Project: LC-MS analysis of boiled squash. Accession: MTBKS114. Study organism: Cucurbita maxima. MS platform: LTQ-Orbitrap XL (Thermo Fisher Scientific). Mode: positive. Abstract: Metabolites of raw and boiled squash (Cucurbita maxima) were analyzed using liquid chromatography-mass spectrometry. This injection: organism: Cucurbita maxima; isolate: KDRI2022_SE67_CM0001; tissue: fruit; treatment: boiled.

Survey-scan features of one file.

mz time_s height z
257.086 1425 5.6e4 -
163.075 1427 3.4e5 -
131.049 1427 1.6e5 -
419.227 1429 3.9e5 1
441.209 1429 2.5e5 1
436.254 1429 2.5e5 1
476.249 1429 1.3e5 1
235.185 1432 1.6e5 1
656.328 1432 9.2e4 1
639.301 1432 7.9e4 1
235.187 1434 1.3e5 1
440.249 1434 9.2e4 1
378.044 1434 8.4e4 -
235.176 1436 1.5e5 -
378.047 1436 5.6e4 -
393.115 1437 1.3e5 1
375.155 1437 9.5e4 -
689.279 1441 3.5e5 1
145.050 1442 3.7e5 -
305.211 1444 4.9e5 1
307.102 1444 3.8e5 1
333.206 1444 3.3e5 1
289.092 1444 3.0e5 1
127.039 1444 2.3e5 1
163.060 1444 1.3e5 -
315.195 1444 1.2e5 1
467.131 1444 1.0e5 1
348.129 1444 9.2e4 -
287.200 1444 6.3e4 -
1024.500 1444 6.3e4 2
474.233 1444 6.0e4 -
679.297 1446 4.6e5 1
677.282 1447 7.6e4 1
450.233 1451 1.0e5 -
253.143 1451 8.4e4 -
271.154 1451 8.1e4 -
455.188 1451 5.7e4 -
526.218 1453 2.4e5 1
397.183 1453 2.1e5 1
375.201 1453 1.2e5 1
534.197 1453 1.1e5 1
473.202 1453 1.1e5 1
771.377 1453 9.1e4 -
135.117 1453 9.0e4 -
490.228 1453 8.7e4 1
766.422 1453 8.4e4 -
997.512 1453 6.8e4 2
235.169 1453 6.6e4 -
410.144 1454 1.3e5 1
366.176 1454 8.5e4 -
427.171 1454 6.9e4 -
689.279 1456 4.2e5 1
468.186 1456 2.0e5 1
485.213 1456 1.0e5 1
500.249 1458 3.8e5 1
221.081 1458 2.1e5 1
505.204 1458 1.4e5 1
483.222 1458 1.2e5 1
321.169 1458 7.3e4 -
424.218 1461 3.7e5 1
389.180 1461 2.6e5 1
429.173 1463 1.1e5 1
202.144 1465 2.0e5 1
383.206 1465 1.4e5 1
428.249 1465 1.0e5 -
333.206 1465 9.6e4 -
184.133 1465 8.2e4 -
224.126 1465 6.9e4 -
315.195 1465 5.8e4 -
526.218 1466 1.6e5 1
235.170 1470 6.9e4 -
536.285 1470 6.5e4 1
479.189 1472 1.5e5 1
515.249 1472 7.2e4 1
251.128 1472 7.1e4 -
448.218 1472 5.5e4 -
235.185 1473 2.3e5 -
484.275 1473 1.2e5 1
489.230 1473 9.3e4 -
376.045 1475 5.9e4 -
445.204 1477 3.6e5 1
295.102 1477 1.7e5 -
1021.523 1477 8.4e4 2
259.081 1477 5.7e4 -
1031.496 1477 5.6e4 1
213.148 1479 9.0e4 -
455.191 1482 3.7e5 1
209.117 1482 9.4e4 -
415.197 1482 7.6e4 -
235.187 1484 1.1e5 -
321.144 1484 5.5e4 -
513.233 1486 5.8e4 1
515.248 1487 1.1e5 1
717.253 1492 1.1e5 1
1287.571 1492 1.0e5 1
511.203 1492 8.7e4 1
646.307 1492 8.2e4 1
724.355 1492 6.8e4 1
305.175 1492 5.6e4 -
235.175 1499 1.5e5 -
